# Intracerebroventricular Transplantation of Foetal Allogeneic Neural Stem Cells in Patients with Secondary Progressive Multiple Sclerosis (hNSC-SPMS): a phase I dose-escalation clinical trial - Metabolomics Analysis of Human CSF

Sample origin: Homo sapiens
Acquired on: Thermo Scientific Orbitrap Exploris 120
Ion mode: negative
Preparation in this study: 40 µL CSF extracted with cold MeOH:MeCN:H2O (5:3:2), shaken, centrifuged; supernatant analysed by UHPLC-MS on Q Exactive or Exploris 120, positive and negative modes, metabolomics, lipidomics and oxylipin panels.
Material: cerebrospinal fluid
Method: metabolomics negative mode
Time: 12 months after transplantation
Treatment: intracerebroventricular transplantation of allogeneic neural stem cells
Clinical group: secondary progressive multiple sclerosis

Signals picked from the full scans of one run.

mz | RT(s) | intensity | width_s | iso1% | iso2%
354.9038 | 49 | 1.3e5 | 3 | - | -
402.8836 | 49 | 1.3e5 | 2 | - | -
498.8452 | 49 | 1.3e5 | 2 | - | -
344.9323 | 49 | 1.2e5 | 4 | - | -
144.9754 | 49 | 1.1e5 | 4 | - | -
446.9099 | 49 | 1.1e5 | 2 | - | -
542.8710 | 49 | 1.1e5 | 2 | - | -
824.7252 | 49 | 1.1e5 | 2 | - | -
750.7656 | 49 | 1.1e5 | 2 | - | -
394.8963 | 49 | 1.0e5 | 3 | - | -
528.9131 | 49 | 9.6e4 | 2 | - | -
816.7381 | 49 | 9.3e4 | 1 | - | -
840.7562 | 49 | 8.3e4 | 1 | - | -
460.8680 | 49 | 7.3e4 | 2 | - | -
310.9350 | 50 | 9.7e5 | 3 | 6 | -
190.9550 | 50 | 8.9e5 | 4 | - | -
376.9067 | 50 | 6.3e5 | 3 | - | -
458.9099 | 50 | 5.2e5 | 2 | - | -
378.9224 | 50 | 4.1e5 | 2 | - | -
286.9164 | 50 | 2.9e5 | 4 | - | -
588.8355 | 50 | 2.8e5 | 2 | - | -
444.8942 | 50 | 2.7e5 | 2 | - | -
612.7966 | 50 | 2.5e5 | 2 | - | -
392.8807 | 50 | 1.8e5 | 2 | - | -
290.9242 | 50 | 1.1e5 | 4 | - | -
800.7646 | 50 | 1.0e5 | 1 | - | -
538.8372 | 50 | 1.0e5 | 2 | - | -
758.7528 | 50 | 8.6e4 | 2 | - | -
574.8196 | 50 | 8.2e4 | 2 | - | -
176.9837 | 50 | 8.0e4 | 3 | - | -
312.8933 | 50 | 7.5e4 | 2 | - | -
438.9226 | 50 | 7.3e4 | 2 | - | -
372.9272 | 50 | 6.8e4 | 2 | - | -
166.9574 | 50 | 6.4e4 | 4 | - | -
710.7735 | 50 | 6.4e4 | 1 | - | -
516.8684 | 50 | 6.0e4 | 4 | - | -
306.9369 | 50 | 5.9e4 | 3 | - | -
270.9424 | 50 | 1.3e6 | 3 | 5 | -
162.9601 | 50 | 1.2e6 | 3 | - | -
416.8993 | 50 | 4.3e5 | 3 | - | -
